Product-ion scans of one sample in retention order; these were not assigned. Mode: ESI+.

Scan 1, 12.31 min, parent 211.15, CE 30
63.13 755
68.39 999
68.44 747
71.27 715
77.68 856
81.28 796
105.02 828
105.09 717
129.95 755
166.23 760

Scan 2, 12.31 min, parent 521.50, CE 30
62.99 439
65.50 440
68.27 501
77.31 441
181.23 432
201.35 410
224.58 999
235.75 409
249.99 430
301.98 427

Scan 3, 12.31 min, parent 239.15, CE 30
58.04 416
58.91 451
63.54 460
68.77 509
76.42 484
108.26 452
142.86 501
173.72 454
179.72 575
224.57 999

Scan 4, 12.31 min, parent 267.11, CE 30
63.11 851
66.60 794
68.23 814
68.33 898
71.23 999
93.89 875
102.37 855
159.24 926
210.97 874
244.69 812

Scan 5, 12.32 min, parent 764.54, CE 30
65.49 515
65.52 532
105.82 546
131.39 500
157.79 528
173.99 520
199.23 503
259.50 512
301.48 999
301.79 574

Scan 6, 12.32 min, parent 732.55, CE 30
61.37 340
63.48 324
67.81 307
103.03 336
120.51 309
263.03 325
301.49 999
311.30 313
401.93 325
673.57 355

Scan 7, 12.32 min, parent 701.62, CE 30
68.17 629
68.19 620
74.16 594
85.82 645
102.09 618
150.06 584
213.78 692
225.61 999
225.62 990
446.23 591

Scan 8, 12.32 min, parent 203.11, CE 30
58.37 866
60.65 834
60.65 967
71.05 854
74.66 863
87.40 910
98.61 958
102.09 999
113.92 905
176.93 906

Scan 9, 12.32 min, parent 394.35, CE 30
58.24 321
65.55 308
68.16 331
68.23 322
71.03 374
114.86 296
158.84 336
292.93 317
297.88 356
301.49 999

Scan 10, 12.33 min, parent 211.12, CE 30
50.65 657
63.19 731
63.48 724
64.02 729
68.82 999
76.12 694
93.60 704
118.21 720
130.30 660
173.60 694

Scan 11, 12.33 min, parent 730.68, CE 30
60.43 325
62.90 325
76.10 340
101.70 319
140.66 335
142.06 328
168.48 322
298.43 326
301.49 999
457.64 364

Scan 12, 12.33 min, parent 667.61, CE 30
54.56 272
54.97 271
63.00 252
68.22 317
129.41 254
221.94 999
221.95 435
301.48 387
381.60 271
445.20 256

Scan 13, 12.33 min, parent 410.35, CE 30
62.99 447
65.43 412
74.08 379
76.58 470
77.39 388
132.24 389
144.30 472
214.37 452
228.01 383
301.49 999

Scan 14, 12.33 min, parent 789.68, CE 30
65.40 369
68.08 351
70.93 377
104.47 369
193.44 366
222.75 522
222.77 999
301.49 448
408.84 359
429.69 343

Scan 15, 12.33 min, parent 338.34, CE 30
57.67 261
80.03 274
94.46 282
138.30 269
191.50 276
220.37 298
222.75 999
258.82 289
301.48 344
301.50 390

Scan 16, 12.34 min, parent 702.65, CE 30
65.71 297
75.79 291
112.80 269
125.70 276
130.79 267
135.77 264
197.79 272
301.49 999
396.27 296
485.21 267

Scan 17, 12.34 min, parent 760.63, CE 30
68.28 449
71.05 401
146.87 392
150.58 389
224.78 999
301.49 426
442.88 381
543.33 381
607.16 413
624.66 416

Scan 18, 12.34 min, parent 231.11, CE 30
63.04 166
71.21 179
75.47 171
77.54 224
80.97 158
92.85 183
112.53 176
122.54 162
133.62 166
221.70 999

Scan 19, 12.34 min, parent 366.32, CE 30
50.89 236
63.42 256
68.78 237
115.46 303
120.76 235
201.92 256
222.39 370
222.40 999
252.59 279
301.49 487

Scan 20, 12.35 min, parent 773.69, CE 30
62.64 207
67.72 220
67.80 200
70.52 215
84.20 210
221.37 999
221.38 293
301.48 310
408.33 208
629.84 230

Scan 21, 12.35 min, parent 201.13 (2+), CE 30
62.40 310
77.43 346
96.73 291
114.86 284
122.49 278
170.97 278
210.80 295
301.48 301
301.49 999
309.07 283

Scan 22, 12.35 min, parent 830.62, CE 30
65.02 306
67.73 274
76.81 274
186.41 263
222.92 999
270.83 289
289.65 278
301.48 327
542.26 269
595.90 268

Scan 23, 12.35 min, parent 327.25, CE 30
58.56 294
63.28 328
65.81 300
68.37 355
68.51 316
68.55 290
116.44 291
169.77 321
222.90 494
222.91 999

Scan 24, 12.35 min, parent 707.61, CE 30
58.35 454
65.60 481
102.28 442
134.83 465
159.68 475
218.55 556
222.37 849
222.38 999
301.49 788
490.16 462

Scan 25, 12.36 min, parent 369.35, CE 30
66.90 371
71.14 390
80.23 402
84.64 412
113.62 379
131.15 368
140.52 385
222.77 420
224.94 999
292.27 388

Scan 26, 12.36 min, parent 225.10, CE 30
65.74 226
68.42 194
71.34 193
74.35 183
74.35 201
112.59 214
203.44 184
209.71 193
220.76 499
220.77 999

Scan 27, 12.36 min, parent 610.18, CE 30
52.94 264
54.94 282
68.42 230
97.96 247
119.63 288
207.72 313
224.07 999
446.50 294

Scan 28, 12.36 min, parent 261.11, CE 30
57.30 607
79.90 595
81.27 634
93.59 606
115.26 586
131.65 665
145.79 605
224.06 872
224.07 999
246.88 786

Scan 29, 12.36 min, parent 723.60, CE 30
61.11 435
81.97 445
108.20 420
158.54 450
224.25 999
260.18 393
301.49 514
319.59 428
356.59 442
366.46 415

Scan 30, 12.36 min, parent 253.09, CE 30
61.29 460
61.31 520
63.72 489
85.64 514
106.40 479
171.51 461
220.90 875
220.91 999
220.92 518
224.24 879

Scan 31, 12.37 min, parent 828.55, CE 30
67.53 607
130.25 593
225.41 999
274.17 584
300.79 619
319.68 568
586.91 629
592.56 605
733.84 630
738.65 689

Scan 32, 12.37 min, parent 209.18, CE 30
63.60 896
66.26 930
69.00 888
75.00 933
84.33 888
102.10 925
102.78 938
118.19 907
136.50 999
187.43 961

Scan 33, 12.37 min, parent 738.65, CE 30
58.89 447
61.28 474
62.82 470
63.08 475
63.76 450
64.63 498
93.40 456
125.60 492
301.48 999
301.50 792

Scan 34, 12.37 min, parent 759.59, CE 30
63.28 493
74.59 520
225.16 550
225.18 999
228.05 469
330.46 463
354.47 470
613.24 526
724.57 527
748.87 520

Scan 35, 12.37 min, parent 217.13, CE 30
58.62 754
63.23 725
68.51 999
71.43 771
74.64 725
85.12 782
85.54 737
96.36 750
113.19 735
184.32 787

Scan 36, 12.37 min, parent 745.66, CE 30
52.51 317
71.31 307
127.32 292
212.86 301
223.25 999
301.49 507
408.90 321
466.76 351
582.63 342
646.95 310

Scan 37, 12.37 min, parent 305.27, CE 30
69.03 367
71.91 357
102.10 355
120.27 327
170.86 394
174.60 327
193.58 329
223.24 999
231.77 321
301.49 352

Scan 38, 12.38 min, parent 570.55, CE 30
57.07 999
68.51 222
85.10 216
85.39 241
98.75 232
105.54 222
120.17 210
224.58 405
264.02 209
340.77 221

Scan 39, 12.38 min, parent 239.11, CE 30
68.47 519
68.53 484
68.54 480
68.54 534
77.83 519
127.09 466
154.08 468
193.92 468
224.43 999
224.44 781

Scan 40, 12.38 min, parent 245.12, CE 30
55.49 236
67.79 241
71.33 236
74.38 270
74.72 283
176.59 262
182.19 242
189.00 230
193.86 233
222.70 999

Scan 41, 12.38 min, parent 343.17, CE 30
63.68 478
63.72 437
66.24 528
68.97 456
81.80 526
114.63 494
222.68 999
222.69 954
301.49 493
335.42 500

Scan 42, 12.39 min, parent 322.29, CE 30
55.88 787
56.84 932
65.48 749
77.30 827
77.37 762
143.17 791
161.10 743
223.86 999
268.74 813
301.48 899

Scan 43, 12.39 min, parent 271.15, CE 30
52.09 798
55.17 973
59.23 859
63.37 782
68.04 999
91.37 779
121.25 877
127.57 824
129.14 788
255.28 826

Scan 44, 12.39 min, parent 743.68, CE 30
56.57 567
59.06 683
63.44 513
65.93 503
132.69 559
238.34 501
275.62 565
301.48 999
301.50 630
702.25 577

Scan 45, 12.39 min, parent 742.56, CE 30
60.34 512
63.05 508
63.07 511
68.30 680
117.76 555
217.14 519
239.81 596
301.49 999
443.63 581
519.92 516

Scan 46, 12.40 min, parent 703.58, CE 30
77.42 343
118.99 344
119.63 368
183.24 364
222.60 632
222.61 999
225.15 371
301.49 348
347.80 343
556.60 348

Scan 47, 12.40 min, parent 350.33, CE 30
68.16 569
101.71 560
128.91 566
137.54 586
174.60 590
179.64 649
262.38 638
301.48 718
301.49 999
327.92 653

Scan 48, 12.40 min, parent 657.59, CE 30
57.03 372
85.33 530
114.37 396
120.59 363
161.17 411
161.84 382
204.89 376
301.49 999
420.91 374
423.03 373

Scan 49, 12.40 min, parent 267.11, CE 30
57.87 518
60.23 493
68.19 546
68.28 509
80.90 536
107.86 514
133.06 492
223.82 537
225.35 551
225.36 999

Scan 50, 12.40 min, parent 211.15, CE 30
58.33 733
63.09 714
65.55 711
68.25 791
68.31 750
71.11 999
97.97 741
125.07 731
135.47 717
166.57 728

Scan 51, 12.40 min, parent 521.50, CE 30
63.46 181
65.51 181
68.22 288
71.07 187
71.09 180
77.41 195
119.60 201
221.96 999
301.48 199
489.14 230

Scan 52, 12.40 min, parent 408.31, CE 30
65.36 473
91.55 458
141.74 513
186.65 511
189.19 502
193.71 472
224.57 999
224.58 700
301.49 546
395.73 525

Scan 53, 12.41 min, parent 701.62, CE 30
60.48 466
65.37 562
65.39 453
65.52 450
68.08 504
170.43 423
177.07 442
301.50 999
618.57 467
618.83 426

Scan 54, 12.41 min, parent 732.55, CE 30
62.86 328
68.11 363
75.50 345
135.56 322
171.64 362
184.62 350
255.04 354
301.49 999
715.19 390
725.63 330

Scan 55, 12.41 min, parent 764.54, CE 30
58.63 373
76.31 402
98.98 389
179.70 372
301.48 999
301.50 400
338.55 434
353.30 412
627.73 406
671.00 455

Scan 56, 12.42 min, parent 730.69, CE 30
68.22 430
68.24 598
71.09 436
73.17 465
74.14 456
163.51 501
194.52 433
225.61 999
421.13 500
497.56 480

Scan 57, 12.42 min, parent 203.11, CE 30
55.08 635
62.90 679
63.96 661
65.48 999
68.18 840
68.19 634
70.92 672
81.19 689
110.01 643
122.87 636

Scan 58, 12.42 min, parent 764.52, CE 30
62.84 234
102.10 215
105.46 210
113.65 204
142.52 220
173.85 226
222.10 999
249.62 220
358.15 217
715.58 265

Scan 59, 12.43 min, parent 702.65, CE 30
65.06 386
67.71 352
67.78 280
76.88 265
221.10 999
221.12 943
301.48 404
333.46 262
489.96 299
640.90 317

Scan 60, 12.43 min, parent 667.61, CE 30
67.72 398
70.64 390
92.06 385
135.77 420
222.76 999
222.77 778
301.48 406
492.26 436
521.92 402
588.87 395

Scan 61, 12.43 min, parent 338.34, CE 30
63.42 399
89.80 434
92.61 391
123.55 379
133.62 426
139.31 440
183.52 383
221.94 843
221.95 999
301.48 570

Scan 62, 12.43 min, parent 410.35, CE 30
65.74 247
65.79 274
68.43 242
71.29 246
77.59 254
77.68 255
83.06 295
221.93 999
221.94 279
301.49 389

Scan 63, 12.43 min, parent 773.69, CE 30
55.48 415
70.83 427
74.13 441
92.53 427
94.47 409
107.42 402
151.01 431
224.78 999
241.20 448
246.14 393

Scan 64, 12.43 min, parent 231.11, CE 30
53.12 173
62.90 177
65.48 175
71.05 199
94.03 175
97.27 184
113.58 178
185.08 209
196.89 179
221.69 999

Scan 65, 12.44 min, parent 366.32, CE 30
65.49 204
65.52 190
68.14 220
68.28 200
107.41 194
221.38 999
233.11 190
288.62 197
301.49 508
314.77 205

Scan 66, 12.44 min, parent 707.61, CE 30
50.03 467
61.60 468
63.02 488
65.56 469
71.13 462
77.47 487
102.09 502
225.68 999
616.80 479
659.20 535

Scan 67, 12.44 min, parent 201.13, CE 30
63.05 999
63.38 721
65.65 759
67.22 737
68.36 790
74.28 729
77.41 712
81.73 742
95.35 705
124.43 762

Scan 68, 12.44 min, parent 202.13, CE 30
50.52 872
51.82 875
65.58 939
71.06 886
74.11 876
75.67 884
77.43 999
80.95 941
98.43 903
101.26 890

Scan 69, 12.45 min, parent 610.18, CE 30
60.49 472
60.64 495
95.12 483
98.48 432
129.13 463
131.12 546
132.27 454
140.37 434
301.48 779
301.49 999

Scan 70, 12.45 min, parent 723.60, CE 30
66.82 561
75.04 519
156.34 487
157.81 502
224.94 679
224.95 999
297.49 495
301.50 707
454.00 505
541.04 514

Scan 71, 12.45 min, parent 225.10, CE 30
62.99 717
63.03 727
65.57 697
68.23 754
68.28 999
68.31 686
84.75 716
105.67 698
107.73 803
137.71 710

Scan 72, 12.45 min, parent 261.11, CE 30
60.79 191
65.64 179
68.17 202
72.58 203
74.28 266
96.22 195
102.09 206
117.81 190
167.45 180
222.62 999

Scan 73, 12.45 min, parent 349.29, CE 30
61.16 314
61.16 423
68.87 314
78.03 323
91.74 321
147.54 350
222.60 564
222.61 999
301.49 445
315.08 339

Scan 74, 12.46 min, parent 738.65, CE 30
63.13 598
68.34 648
68.39 622
71.21 555
71.21 572
127.09 546
171.43 606
224.25 999
225.89 552
658.29 576

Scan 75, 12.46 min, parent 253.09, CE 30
62.67 538
65.56 482
68.24 486
76.74 530
92.97 522
96.22 490
97.76 484
105.14 504
107.09 489
225.41 999

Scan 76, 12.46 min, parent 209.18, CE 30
65.49 999
65.57 743
68.19 955
68.28 712
71.12 781
74.22 795
84.64 878
155.20 731
163.84 720
182.68 722

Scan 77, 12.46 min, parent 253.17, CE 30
61.66 250
68.28 258
68.30 231
77.49 222
77.75 214
78.90 237
92.97 228
158.43 230
220.90 669
220.91 999

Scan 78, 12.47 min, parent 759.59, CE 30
62.98 609
71.05 580
84.62 548
91.07 643
115.26 585
150.39 546
224.94 999
326.99 556
344.32 562
383.24 568

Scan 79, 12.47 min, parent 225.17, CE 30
62.88 369
64.87 322
68.10 379
72.30 338
78.73 319
83.47 325
88.52 325
184.87 324
207.89 335
225.17 999

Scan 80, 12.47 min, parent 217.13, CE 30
56.19 915
63.14 765
65.46 999
68.01 734
77.23 740
92.07 815
113.22 864
181.63 745
188.41 784
206.52 747

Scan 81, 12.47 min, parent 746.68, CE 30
68.33 484
83.75 499
97.39 475
98.24 615
237.16 528
252.07 517
278.82 539
301.48 999
301.50 865
715.44 489

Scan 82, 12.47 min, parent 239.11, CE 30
60.45 204
63.10 252
68.28 199
68.36 198
71.18 221
77.54 196
90.99 214
166.98 203
220.90 438
220.91 999

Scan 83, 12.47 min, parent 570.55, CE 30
57.07 439
62.91 494
65.38 432
70.95 499
85.81 449
224.43 999
224.44 598
323.46 430
358.18 490
423.36 437

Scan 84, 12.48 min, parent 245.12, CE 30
50.11 890
51.32 897
67.13 881
80.31 972
87.71 984
91.49 828
147.71 999
193.64 867
194.70 920
211.76 908

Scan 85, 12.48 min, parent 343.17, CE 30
63.43 522
65.99 537
66.05 542
66.32 525
71.71 677
100.31 559
203.49 634
222.68 875
222.69 999
301.49 556

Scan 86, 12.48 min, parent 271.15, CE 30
68.18 505
71.00 371
71.21 432
100.43 367
101.06 361
117.74 395
149.26 360
224.86 999
224.91 374
266.02 354

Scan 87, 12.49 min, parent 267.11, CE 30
52.25 387
65.72 394
68.16 444
71.03 478
88.56 392
98.79 385
146.21 414
222.60 999
222.61 661
257.62 384

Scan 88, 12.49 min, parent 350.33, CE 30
60.63 317
64.45 282
65.42 307
66.02 350
68.09 312
81.99 300
83.48 278
174.71 272
220.49 271
301.49 999

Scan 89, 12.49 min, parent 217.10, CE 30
64.41 867
68.09 973
77.16 999
107.33 948
174.49 919
217.20 898

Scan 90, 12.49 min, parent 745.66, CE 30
58.31 543
60.88 504
74.70 644
104.74 559
165.11 500
254.94 483
301.48 999
456.29 587
515.73 488
677.35 577

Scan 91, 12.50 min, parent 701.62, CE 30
62.95 374
65.35 346
107.62 409
175.29 375
221.94 354
225.35 999
232.86 370
301.48 498
302.68 336
634.29 401

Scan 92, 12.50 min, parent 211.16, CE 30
60.77 633
62.63 716
64.26 739
65.47 999
104.27 669
112.12 678
138.61 786
141.00 739
142.33 708
192.65 728

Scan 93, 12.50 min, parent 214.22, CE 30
60.82 648
63.59 626
65.45 648
65.51 999
68.12 778
68.19 665
68.84 600
80.86 657
137.07 593
188.75 589

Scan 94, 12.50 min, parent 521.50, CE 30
63.49 181
63.56 213
66.05 191
107.96 182
118.11 180
204.77 180
221.12 999
301.50 185
313.48 209
513.05 182

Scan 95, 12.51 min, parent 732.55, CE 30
55.40 311
62.95 290
68.16 334
70.97 295
77.34 366
89.71 291
220.48 309
301.49 999
302.00 312
430.80 296

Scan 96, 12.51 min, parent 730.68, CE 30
62.79 313
62.83 437
62.88 334
65.40 313
91.07 325
100.42 353
128.55 348
215.03 343
301.49 999
423.49 316

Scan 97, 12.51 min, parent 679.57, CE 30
63.49 357
63.61 345
73.77 341
79.55 360
80.21 404
99.62 321
163.25 345
189.55 383
301.49 999
524.34 368

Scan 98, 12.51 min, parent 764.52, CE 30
53.94 393
65.09 435
67.76 403
70.54 405
102.10 410
117.05 465
184.25 385
225.61 999
272.66 430
472.28 392

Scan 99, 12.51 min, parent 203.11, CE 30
65.32 861
67.86 999
70.68 979
72.66 779
79.08 719
84.32 766
91.89 768
148.82 766

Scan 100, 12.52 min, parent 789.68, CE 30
55.52 310
55.64 307
63.23 337
63.24 425
74.40 307
110.68 346
142.50 314
301.48 999
475.16 309
746.06 331

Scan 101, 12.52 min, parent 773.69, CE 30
117.66 173
135.04 179
175.33 196
194.79 175
221.94 999
299.84 186
301.49 233
390.09 182
398.25 185
673.45 204

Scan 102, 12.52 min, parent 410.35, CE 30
62.84 400
68.15 319
68.20 361
74.10 360
115.71 403
242.54 433
292.16 342
301.48 999
360.10 368
368.96 349

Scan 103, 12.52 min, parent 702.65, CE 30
65.61 375
65.84 384
65.84 411
68.01 375
73.98 391
223.61 999
301.49 476
325.81 455
589.22 400
657.21 415

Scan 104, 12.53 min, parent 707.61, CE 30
52.32 598
62.97 560
62.98 691
63.05 560
71.16 534
133.93 583
162.39 555
224.78 999
250.59 549
273.34 526

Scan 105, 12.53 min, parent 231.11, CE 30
62.22 209
65.60 238
65.61 247
65.61 208
68.23 249
71.23 220
77.56 216
119.85 240
195.87 211
222.41 999

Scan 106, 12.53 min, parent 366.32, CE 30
65.58 298
68.21 350
74.16 337
124.34 294
130.33 291
188.18 291
191.21 320
221.69 629
221.70 999
301.50 519

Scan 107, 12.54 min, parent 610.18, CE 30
68.19 618
68.26 483
71.06 644
84.60 484
90.03 501
102.09 477
133.61 520
225.68 999
351.20 524
592.34 536

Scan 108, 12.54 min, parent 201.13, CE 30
53.93 712
54.51 741
54.92 845
62.95 999
65.54 958
68.10 780
68.28 859
79.81 687
102.10 732
128.66 905

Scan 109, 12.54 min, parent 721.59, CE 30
58.63 488
58.72 498
77.96 491
79.89 366
129.86 377
134.79 368
203.02 465
301.49 999
322.79 368
336.46 394

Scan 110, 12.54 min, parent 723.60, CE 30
62.96 411
71.12 456
113.82 426
151.44 512
202.94 407
270.34 423
301.49 999
401.20 413
579.20 399
698.85 405

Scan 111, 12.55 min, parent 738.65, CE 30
112.72 503
128.56 518
184.07 544
215.19 570
224.94 999
364.68 539
378.92 609
583.24 536
604.58 490
663.06 539

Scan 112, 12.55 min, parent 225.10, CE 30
62.93 852
65.34 897
68.11 944
68.16 909
71.03 906
77.41 829
80.93 999
101.86 849
155.70 880
157.12 922

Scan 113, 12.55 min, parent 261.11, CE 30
50.62 359
63.62 341
65.46 426
71.04 339
77.32 408
77.35 353
222.78 999
232.45 413
252.52 386
253.75 359

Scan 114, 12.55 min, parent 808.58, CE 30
62.87 608
62.95 564
68.14 577
68.19 592
71.07 567
98.52 538
184.07 684
224.24 999
457.63 597
805.38 565

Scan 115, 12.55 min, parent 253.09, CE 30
65.31 445
65.48 501
68.13 443
69.80 477
77.33 452
93.07 434
126.80 459
129.64 445
151.07 524
225.41 999

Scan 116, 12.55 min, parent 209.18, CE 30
65.40 999
74.00 769
74.02 729
80.73 835
120.63 684
131.94 661
149.22 746
153.64 708
169.88 795
170.26 819

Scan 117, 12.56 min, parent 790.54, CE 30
65.32 383
74.05 390
80.70 452
102.10 397
109.60 415
224.57 999
276.21 453
301.49 535
404.67 446
744.05 384

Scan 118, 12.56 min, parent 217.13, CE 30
62.89 862
62.94 940
72.07 867
80.10 877
81.68 856
92.65 843
113.90 913
136.80 954
164.60 999
185.92 873

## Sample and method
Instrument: Thermo Q Exactive HF-X Orbitrap
Study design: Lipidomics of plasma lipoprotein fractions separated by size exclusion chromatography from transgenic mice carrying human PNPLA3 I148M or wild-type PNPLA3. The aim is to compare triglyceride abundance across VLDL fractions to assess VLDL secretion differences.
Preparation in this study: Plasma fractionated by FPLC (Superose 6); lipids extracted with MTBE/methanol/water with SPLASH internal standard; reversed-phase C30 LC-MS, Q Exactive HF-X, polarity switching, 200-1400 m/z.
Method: reversed phase C30, polarity switching
Run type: pooled QC
Sample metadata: chromatography: Reversed phase; Thermo Accucore C30 (150 x 2.1 mm, 2.6 µm); sample source: Plasma VLDL Fraction
Dataset: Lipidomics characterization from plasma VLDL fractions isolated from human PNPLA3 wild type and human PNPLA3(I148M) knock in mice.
